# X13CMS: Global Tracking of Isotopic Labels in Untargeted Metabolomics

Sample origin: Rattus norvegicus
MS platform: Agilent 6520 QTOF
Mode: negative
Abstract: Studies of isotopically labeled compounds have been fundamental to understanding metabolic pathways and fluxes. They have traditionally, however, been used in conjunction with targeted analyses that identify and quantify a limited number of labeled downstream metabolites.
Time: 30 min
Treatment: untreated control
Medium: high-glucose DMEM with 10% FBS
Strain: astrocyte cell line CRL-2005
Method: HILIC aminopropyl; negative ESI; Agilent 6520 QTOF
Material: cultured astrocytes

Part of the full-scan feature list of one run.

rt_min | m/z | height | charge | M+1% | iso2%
1.94 | 379.245 | 6.2e3 | - | - | -
1.94 | 464.307 | 5.6e3 | - | - | -
1.94 | 508.287 | 4.4e3 | - | - | -
1.94 | 279.228 | 4.1e3 | - | - | -
1.94 | 699.430 | 3.1e3 | - | - | -
1.94 | 731.274 | 2.8e3 | - | - | -
1.96 | 103.076 | 1.2e4 | - | - | -
1.96 | 78.968 | 9.2e3 | - | - | -
1.96 | 269.245 | 8.3e3 | - | - | -
1.96 | 339.232 | 7.2e3 | - | - | -
1.96 | 670.349 | 3.5e3 | - | - | -
1.96 | 358.151 | 3.2e3 | - | - | -
1.96 | 750.381 | 2.4e3 | - | - | -
1.97 | 83.025 | 5.5e3 | - | - | -
1.97 | 285.173 | 4.8e3 | - | - | -
1.97 | 333.115 | 3.8e3 | - | - | -
1.97 | 211.066 | 3.6e3 | - | - | -
1.97 | 194.056 | 3.3e3 | - | - | -
1.97 | 230.985 | 2.9e3 | - | - | -
1.97 | 766.381 | 2.5e3 | - | - | -
1.97 | 715.592 | 2.4e3 | - | - | -
1.97 | 43.020 | 2.3e3 | - | - | -
1.97 | 158.058 | 2.3e3 | - | - | -
1.99 | 77.970 | 1.2e4 | - | - | -
1.99 | 669.292 | 5.3e3 | - | - | -
1.99 | 244.984 | 4.4e3 | - | - | -
1.99 | 294.981 | 3.5e3 | - | - | -
1.99 | 671.267 | 2.7e3 | - | - | -
1.99 | 400.242 | 2.7e3 | - | - | -
2.00 | 98.024 | 8.8e3 | - | - | -
2.00 | 462.293 | 8.1e3 | 1 | 34 | -
2.00 | 234.077 | 5.6e3 | - | - | -
2.00 | 343.152 | 4.7e3 | - | - | -
2.00 | 289.119 | 3.8e3 | - | - | -
2.00 | 488.302 | 3.4e3 | - | - | -
2.00 | 154.061 | 3.4e3 | - | - | -
2.00 | 220.063 | 3.4e3 | - | - | -
2.00 | 504.298 | 3.2e3 | - | - | -
2.00 | 398.261 | 2.6e3 | - | - | -
2.00 | 809.394 | 2.5e3 | - | - | -
2.00 | 245.092 | 2.4e3 | - | - | -
2.02 | 562.952 | 1.1e4 | - | - | -
2.02 | 527.297 | 8.2e3 | - | - | -
2.02 | 74.025 | 7.5e3 | - | - | -
2.02 | 285.175 | 4.5e3 | - | - | -
2.02 | 116.071 | 4.4e3 | - | - | -
2.02 | 376.214 | 4.2e3 | - | - | -
2.02 | 211.063 | 4.1e3 | - | - | -
2.02 | 75.963 | 2.7e3 | - | - | -
2.02 | 180.057 | 2.6e3 | - | - | -
2.02 | 253.075 | 2.4e3 | - | - | -
2.03 | 374.217 | 9.8e3 | - | - | -
2.03 | 261.133 | 3.6e3 | - | - | -
2.05 | 313.127 | 1.2e4 | 1 | 24 | -
2.05 | 487.300 | 9.7e3 | - | - | -
2.05 | 173.956 | 9.1e3 | - | - | -
2.05 | 502.286 | 8.1e3 | 1 | 37 | -
2.05 | 653.298 | 6.1e3 | - | - | -
2.05 | 437.271 | 5.7e3 | - | - | -
2.05 | 294.100 | 5.1e3 | - | - | -
2.05 | 404.148 | 4.9e3 | - | - | -
2.05 | 116.928 | 3.4e3 | - | - | -
2.05 | 100.987 | 3.2e3 | - | - | -
2.05 | 518.963 | 2.7e3 | - | - | -
2.05 | 351.099 | 2.6e3 | - | - | -
2.05 | 349.235 | 2.6e3 | - | - | -
2.06 | 436.278 | 1.2e4 | - | - | -
2.06 | 271.160 | 3.0e3 | - | - | -
2.06 | 127.049 | 2.9e3 | - | - | -
2.06 | 205.054 | 2.6e3 | - | - | -
2.06 | 286.092 | 2.5e3 | - | - | -
2.08 | 174.955 | 8.7e3 | - | - | -
2.08 | 285.046 | 7.5e3 | - | - | -
2.08 | 253.019 | 4.2e3 | - | - | -
2.08 | 114.055 | 2.9e3 | - | - | -
2.08 | 250.075 | 2.7e3 | - | - | -
2.10 | 502.144 | 9.2e3 | 1 | 29 | -
2.10 | 194.986 | 6.6e3 | - | - | -
2.10 | 209.074 | 6.4e3 | - | - | -
2.10 | 265.136 | 3.4e3 | - | - | -
2.10 | 225.076 | 2.8e3 | - | - | -
2.10 | 183.017 | 2.5e3 | - | - | -
2.10 | 136.936 | 2.4e3 | - | - | -
2.10 | 223.060 | 2.3e3 | - | - | -
2.11 | 275.105 | 5.7e3 | - | - | -
2.11 | 365.234 | 4.7e3 | - | - | -
2.11 | 777.313 | 4.5e3 | - | - | -
2.11 | 778.362 | 2.9e3 | - | - | -
2.11 | 192.070 | 2.6e3 | - | - | -
2.11 | 196.994 | 2.4e3 | - | - | -
2.13 | 235.117 | 6.5e3 | - | - | -
2.13 | 466.299 | 4.1e3 | - | - | -
2.13 | 147.031 | 3.9e3 | - | - | -
2.13 | 185.146 | 2.8e3 | - | - | -
2.13 | 247.114 | 2.7e3 | - | - | -
2.13 | 245.096 | 2.3e3 | - | - | -
2.14 | 177.042 | 8.6e3 | - | - | -
2.14 | 439.270 | 7.1e3 | - | - | -
2.14 | 512.956 | 5.7e3 | - | - | -
2.14 | 87.015 | 4.2e3 | - | - | -
2.14 | 265.129 | 3.9e3 | - | - | -
2.14 | 483.293 | 3.7e3 | - | - | -
2.14 | 200.061 | 2.6e3 | - | - | -
2.14 | 120.020 | 2.3e3 | - | - | -
2.16 | 247.049 | 5.9e3 | - | - | -
2.16 | 596.331 | 3.7e3 | 1 | 51 | -
2.16 | 710.368 | 3.6e3 | - | - | -
2.16 | 181.060 | 3.4e3 | - | - | -
2.16 | 476.272 | 3.2e3 | - | - | -
2.16 | 225.073 | 2.8e3 | - | - | -
2.16 | 232.923 | 2.5e3 | - | - | -
2.16 | 333.138 | 2.4e3 | - | - | -
2.16 | 180.013 | 2.3e3 | - | - | -
2.17 | 193.102 | 8.5e3 | - | - | -
2.17 | 150.002 | 6.6e3 | - | - | -
2.17 | 277.118 | 4.1e3 | - | - | -
2.17 | 334.141 | 2.8e3 | - | - | -
2.17 | 498.261 | 2.6e3 | - | - | -
2.17 | 150.055 | 2.3e3 | - | - | -
2.19 | 465.300 | 1.1e4 | - | - | -
2.19 | 335.222 | 5.5e3 | 1 | 29 | -
2.19 | 78.035 | 3.9e3 | - | - | -
2.19 | 299.112 | 3.5e3 | - | - | -
2.19 | 223.056 | 2.5e3 | - | - | -
2.19 | 184.074 | 2.4e3 | - | - | -
2.21 | 395.250 | 1.2e4 | 1 | 23 | -
2.21 | 209.078 | 6.1e3 | - | - | -
2.21 | 291.100 | 3.7e3 | - | - | -
2.21 | 778.395 | 2.3e3 | - | - | -
2.22 | 469.280 | 5.0e3 | 1 | 33 | -
2.24 | 391.251 | 2.7e3 | - | - | -
2.25 | 144.990 | 6.1e3 | - | - | -
2.25 | 793.533 | 5.5e3 | 1 | 44 | -
2.25 | 200.057 | 2.8e3 | - | - | -
2.27 | 145.049 | 6.1e3 | - | - | -
2.28 | 425.253 | 8.3e3 | - | - | -
2.28 | 417.071 | 2.5e3 | - | - | -
2.30 | 374.137 | 5.2e3 | - | - | -
2.30 | 309.074 | 4.8e3 | - | - | -
2.30 | 409.234 | 3.8e3 | - | - | -
2.30 | 761.512 | 3.0e3 | - | - | -
2.30 | 195.044 | 2.8e3 | - | - | -
2.31 | 628.329 | 2.7e3 | - | - | -
2.33 | 68.996 | 7.2e3 | - | - | -
2.33 | 194.057 | 3.4e3 | - | - | -
2.35 | 474.268 | 4.0e3 | - | - | -
2.35 | 171.137 | 3.8e3 | - | - | -
2.35 | 450.259 | 3.3e3 | - | - | -
2.36 | 529.297 | 2.5e3 | - | - | -
2.36 | 842.545 | 2.4e3 | - | - | -
2.38 | 761.532 | 3.3e3 | - | - | -
2.38 | 217.035 | 2.9e3 | - | - | -
2.38 | 793.399 | 2.4e3 | - | - | -
2.39 | 395.255 | 5.4e3 | - | - | -
2.39 | 434.140 | 4.6e3 | 1 | 31 | -
2.39 | 194.055 | 3.4e3 | - | - | -
2.39 | 249.035 | 2.6e3 | - | - | -
2.39 | 100.040 | 2.4e3 | - | - | -
2.41 | 221.053 | 5.8e3 | - | - | -
2.41 | 356.089 | 5.4e3 | - | - | -
2.41 | 219.029 | 3.0e3 | - | - | -
2.41 | 762.520 | 2.7e3 | - | - | -
2.41 | 485.261 | 2.7e3 | - | - | -
2.41 | 235.176 | 2.5e3 | - | - | -
2.42 | 247.050 | 5.8e3 | - | - | -
2.42 | 418.970 | 5.2e3 | - | - | -
2.44 | 462.960 | 1.2e4 | 1 | 12 | -
2.44 | 276.094 | 2.9e3 | - | - | -
2.44 | 122.973 | 2.3e3 | - | - | -
2.46 | 215.033 | 4.6e3 | - | - | -
2.47 | 459.199 | 1.0e4 | 1 | 34 | -
2.47 | 287.088 | 6.2e3 | - | - | -
2.47 | 231.080 | 4.9e3 | - | - | -
2.47 | 343.133 | 4.6e3 | - | - | -
2.47 | 681.291 | 3.8e3 | - | - | -
2.47 | 566.342 | 3.2e3 | - | - | -
2.47 | 802.549 | 2.9e3 | 1 | 51 | -
2.47 | 274.063 | 2.5e3 | - | - | -
2.49 | 367.219 | 8.7e3 | - | - | -
2.49 | 568.353 | 7.2e3 | - | - | -
2.49 | 776.540 | 4.1e3 | - | - | -
2.49 | 830.575 | 3.1e3 | 1 | 52 | -
2.49 | 455.264 | 2.8e3 | - | - | -
2.49 | 288.078 | 2.4e3 | - | - | -
2.50 | 277.060 | 4.2e3 | - | - | -
2.52 | 582.362 | 1.1e4 | - | - | -
2.52 | 411.238 | 4.6e3 | - | - | -
2.52 | 291.085 | 3.2e3 | - | - | -
2.52 | 607.314 | 3.0e3 | - | - | -
2.53 | 363.215 | 3.7e3 | - | - | -
2.53 | 137.082 | 2.6e3 | - | - | -
2.53 | 255.025 | 2.6e3 | - | - | -
2.53 | 602.339 | 2.4e3 | - | - | -
2.55 | 241.080 | 1.2e4 | 1 | 16 | -
2.55 | 580.354 | 6.6e3 | - | - | -
2.55 | 563.284 | 5.1e3 | - | - | -
2.55 | 432.211 | 3.4e3 | - | - | -
2.55 | 485.274 | 3.2e3 | - | - | -
2.55 | 171.136 | 2.7e3 | - | - | -
2.56 | 323.189 | 8.5e3 | - | - | -
2.56 | 519.258 | 8.3e3 | 1 | 31 | -
2.56 | 552.313 | 2.5e3 | - | - | -
2.56 | 124.049 | 2.3e3 | - | - | -
2.58 | 475.231 | 1.1e4 | 1 | 30 | 14
2.58 | 301.102 | 6.2e3 | - | - | -
2.58 | 412.964 | 4.2e3 | - | - | -
2.58 | 304.078 | 2.9e3 | - | - | -
2.58 | 357.147 | 2.5e3 | - | - | -
2.58 | 239.074 | 2.5e3 | - | - | -
2.60 | 441.249 | 4.3e3 | 1 | 34 | -
2.60 | 296.173 | 2.6e3 | - | - | -
2.61 | 225.091 | 5.3e3 | - | - | -
2.64 | 397.223 | 8.6e3 | 1 | 25 | -
2.64 | 535.266 | 3.9e3 | 1 | 34 | -
2.64 | 144.044 | 3.3e3 | - | - | -
2.64 | 136.989 | 2.9e3 | - | - | -
2.66 | 485.269 | 3.3e3 | 1 | 26 | -
2.67 | 431.208 | 1.2e4 | - | - | -
2.67 | 194.938 | 2.9e3 | - | - | -
2.69 | 698.316 | 2.8e3 | - | - | -
2.69 | 255.032 | 2.5e3 | - | - | -
2.71 | 417.207 | 7.2e3 | 1 | 28 | -
2.72 | 221.057 | 2.9e3 | - | - | -
2.75 | 134.972 | 5.8e3 | - | - | -
2.75 | 405.151 | 2.8e3 | - | - | -
2.77 | 387.181 | 7.9e3 | - | - | -
2.80 | 423.183 | 2.9e3 | - | - | -
2.81 | 135.041 | 3.0e3 | - | - | -
2.83 | 790.547 | 1.2e4 | 1 | 53 | -
2.83 | 695.307 | 1.0e4 | 1 | 45 | -
2.83 | 393.273 | 5.1e3 | 1 | 27 | 45
2.83 | 975.490 | 3.0e3 | 1 | 68 | -
2.83 | 653.299 | 3.0e3 | - | - | -
2.83 | 864.562 | 2.3e3 | 1 | 56 | -
2.85 | 816.566 | 1.1e4 | 1 | 56 | -
2.85 | 844.594 | 1.1e4 | 1 | 51 | -
2.85 | 819.570 | 5.7e3 | - | - | -
2.85 | 842.570 | 5.0e3 | 1 | 51 | -
2.85 | 868.583 | 4.4e3 | 1 | 51 | 52
2.85 | 866.572 | 4.1e3 | 1 | 60 | -
2.85 | 840.561 | 4.0e3 | 1 | 60 | -
2.85 | 225.088 | 3.8e3 | - | - | -
2.85 | 445.191 | 3.3e3 | - | - | -
2.85 | 901.441 | 2.7e3 | - | - | -
2.85 | 654.305 | 2.6e3 | - | - | -
2.85 | 489.211 | 2.6e3 | - | - | -
2.85 | 343.169 | 2.5e3 | - | - | -
2.86 | 342.197 | 4.1e3 | - | - | -
2.88 | 417.207 | 5.3e3 | - | - | -
2.91 | 507.235 | 3.3e3 | - | - | -
2.91 | 478.277 | 3.1e3 | - | - | -
2.91 | 551.265 | 3.0e3 | - | - | -
2.96 | 176.982 | 5.4e3 | - | - | -
2.96 | 158.044 | 3.2e3 | - | - | -
2.96 | 567.269 | 2.6e3 | - | - | -
2.97 | 250.142 | 3.8e3 | - | - | -
2.99 | 268.146 | 4.7e3 | - | - | -
3.00 | 547.254 | 4.0e3 | 1 | 40 | -
3.02 | 477.217 | 4.9e3 | - | - | -
3.03 | 335.186 | 3.5e3 | - | - | -
3.05 | 493.218 | 6.6e3 | 1 | 29 | 21
3.05 | 670.301 | 3.4e3 | - | - | -
3.06 | 465.285 | 5.7e3 | - | - | -
3.06 | 287.090 | 4.4e3 | - | - | -
3.06 | 556.286 | 2.6e3 | - | - | -
3.08 | 511.244 | 4.2e3 | 1 | 41 | -
3.08 | 553.258 | 4.2e3 | - | - | -
3.10 | 571.264 | 2.6e3 | - | - | -
3.10 | 255.082 | 2.4e3 | - | - | -
3.10 | 125.029 | 2.3e3 | - | - | -
3.13 | 537.249 | 4.9e3 | - | - | -
3.13 | 673.348 | 2.3e3 | - | - | -
3.14 | 409.167 | 4.8e3 | 1 | 31 | -
3.14 | 103.015 | 4.0e3 | - | - | -
3.14 | 405.153 | 2.6e3 | - | - | -
3.16 | 533.238 | 1.2e4 | 1 | 34 | 19
3.16 | 365.174 | 2.6e3 | - | - | -
3.19 | 404.147 | 7.8e3 | - | - | -
3.21 | 307.156 | 4.8e3 | - | - | -
3.22 | 251.129 | 7.8e3 | 1 | 14 | -
3.22 | 227.067 | 6.7e3 | - | - | -
3.22 | 659.335 | 2.6e3 | 1 | 51 | -
3.24 | 294.981 | 2.3e3 | - | - | -
3.25 | 524.257 | 2.6e3 | - | - | -
3.27 | 582.358 | 2.4e3 | - | - | -
3.28 | 267.070 | 1.1e4 | - | - | -
3.28 | 637.350 | 2.4e3 | 1 | 54 | -
3.30 | 523.231 | 4.6e3 | - | - | -
3.30 | 557.254 | 3.5e3 | 1 | 48 | -
3.30 | 255.086 | 2.9e3 | - | - | -
3.31 | 135.029 | 1.0e4 | - | - | -
3.31 | 152.062 | 3.6e3 | - | - | -
3.33 | 467.298 | 3.6e3 | - | - | -
3.33 | 180.059 | 2.7e3 | - | - | -
3.33 | 390.133 | 2.7e3 | - | - | -
3.33 | 623.337 | 2.5e3 | 1 | 54 | -
3.35 | 417.131 | 2.8e3 | - | - | -
3.35 | 645.319 | 2.5e3 | 1 | 58 | -
3.36 | 539.240 | 4.2e3 | - | - | -
3.38 | 395.149 | 5.0e3 | 1 | 27 | -
3.38 | 582.351 | 2.4e3 | - | - | -
3.39 | 600.280 | 2.6e3 | - | - | -
3.41 | 87.009 | 6.9e3 | - | - | -
3.41 | 351.212 | 2.3e3 | - | - | -
3.42 | 245.078 | 9.9e3 | - | - | -
3.42 | 153.016 | 2.5e3 | - | - | -
3.44 | 117.018 | 5.4e3 | - | - | -
3.46 | 225.076 | 2.4e3 | - | - | -
3.47 | 337.181 | 5.7e3 | - | - | -
3.49 | 189.039 | 2.5e3 | - | - | -
3.53 | 98.949 | 1.2e4 | - | - | -
3.53 | 245.011 | 5.1e3 | - | - | -
3.55 | 135.063 | 9.0e3 | - | - | -
3.55 | 100.946 | 4.0e3 | - | - | -
3.57 | 505.208 | 5.2e3 | 1 | 34 | -
3.57 | 540.267 | 2.3e3 | - | - | -
3.58 | 556.308 | 2.3e3 | - | - | -
3.60 | 195.085 | 9.4e3 | - | - | -
3.60 | 270.046 | 7.4e3 | - | - | -
3.60 | 122.967 | 4.8e3 | - | - | -
3.61 | 100.985 | 7.2e3 | - | - | -
3.61 | 229.033 | 2.8e3 | - | - | -
3.63 | 99.006 | 5.9e3 | - | - | -
3.63 | 375.129 | 3.6e3 | - | - | -
3.64 | 243.026 | 1.0e4 | - | - | -
3.64 | 323.166 | 7.6e3 | 1 | 28 | -
3.64 | 56.996 | 6.9e3 | - | - | -
3.64 | 116.961 | 3.0e3 | - | - | -
3.66 | 145.031 | 2.2e3 | - | - | -
3.71 | 225.085 | 2.9e3 | - | - | -
3.72 | 90.016 | 3.0e3 | - | - | -
3.72 | 181.011 | 2.3e3 | - | - | -
3.75 | 351.101 | 3.5e3 | - | - | -
3.79 | 166.956 | 3.0e3 | - | - | -
3.82 | 324.083 | 2.6e3 | - | - | -
3.83 | 598.272 | 2.8e3 | - | - | -
3.83 | 90.020 | 2.5e3 | - | - | -
3.85 | 188.938 | 3.3e3 | - | - | -
3.88 | 325.074 | 2.8e3 | - | - | -
3.88 | 274.059 | 2.8e3 | - | - | -
3.91 | 209.067 | 7.5e3 | - | - | -
3.94 | 288.104 | 4.7e3 | - | - | -
3.94 | 283.132 | 4.3e3 | - | - | -
3.94 | 351.104 | 3.7e3 | - | - | -
3.96 | 309.151 | 6.9e3 | - | - | -
3.96 | 134.046 | 2.6e3 | - | - | -
3.96 | 194.060 | 2.4e3 | - | - | -
3.97 | 221.054 | 2.6e3 | - | - | -
3.99 | 310.280 | 2.5e3 | - | - | -
4.00 | 255.028 | 2.7e3 | - | - | -
4.04 | 309.276 | 9.4e3 | - | - | -
4.04 | 297.273 | 4.4e3 | - | - | -
4.04 | 331.260 | 3.0e3 | - | - | -
4.08 | 299.254 | 2.9e3 | - | - | -
4.10 | 279.037 | 9.0e3 | - | - | -
4.10 | 166.078 | 3.3e3 | - | - | -
4.10 | 264.098 | 2.4e3 | - | - | -
4.10 | 326.102 | 2.4e3 | - | - | -
4.11 | 306.056 | 1.2e4 | - | - | -
4.11 | 282.108 | 3.8e3 | - | - | -
4.13 | 307.261 | 8.0e3 | - | - | -
4.13 | 265.045 | 5.0e3 | - | - | -
4.13 | 298.071 | 4.6e3 | - | - | -
4.16 | 201.026 | 9.0e3 | - | - | -
4.16 | 325.070 | 3.3e3 | - | - | -
4.16 | 342.242 | 2.4e3 | - | - | -
4.17 | 230.995 | 7.3e3 | - | - | -
4.17 | 251.095 | 2.7e3 | - | - | -
4.17 | 217.022 | 2.7e3 | - | - | -
4.19 | 329.248 | 7.9e3 | - | - | -
4.19 | 233.051 | 6.3e3 | - | - | -
4.19 | 163.059 | 6.2e3 | - | - | -
4.19 | 232.992 | 2.6e3 | - | - | -
4.21 | 295.260 | 5.5e3 | - | - | -
4.21 | 281.034 | 4.1e3 | - | - | -
4.21 | 477.335 | 3.6e3 | - | - | -
4.21 | 401.232 | 2.7e3 | - | - | -
4.22 | 295.134 | 4.2e3 | - | - | -
4.22 | 297.270 | 3.4e3 | - | - | -
4.24 | 181.015 | 5.0e3 | - | - | -
4.24 | 323.254 | 2.4e3 | - | - | -
4.25 | 527.328 | 5.0e3 | - | - | -
4.25 | 469.341 | 3.6e3 | - | - | -
4.25 | 231.056 | 3.1e3 | - | - | -
4.25 | 641.565 | 2.7e3 | - | - | -
4.27 | 283.115 | 5.7e3 | - | - | -
4.27 | 239.074 | 2.5e3 | - | - | -
4.29 | 303.085 | 1.0e4 | - | - | -
4.29 | 328.230 | 6.6e3 | - | - | -
4.29 | 509.345 | 5.5e3 | - | - | -
4.29 | 157.003 | 4.2e3 | - | - | -
4.29 | 248.993 | 4.1e3 | - | - | -
4.30 | 495.330 | 4.8e3 | - | - | -
4.32 | 367.244 | 5.1e3 | - | - | -
4.32 | 264.098 | 2.6e3 | - | - | -
4.33 | 305.245 | 8.5e3 | - | - | -
4.33 | 365.261 | 8.1e3 | - | - | -
4.33 | 122.052 | 7.6e3 | - | - | -
4.33 | 449.342 | 5.3e3 | - | - | -
4.33 | 381.246 | 4.2e3 | - | - | -
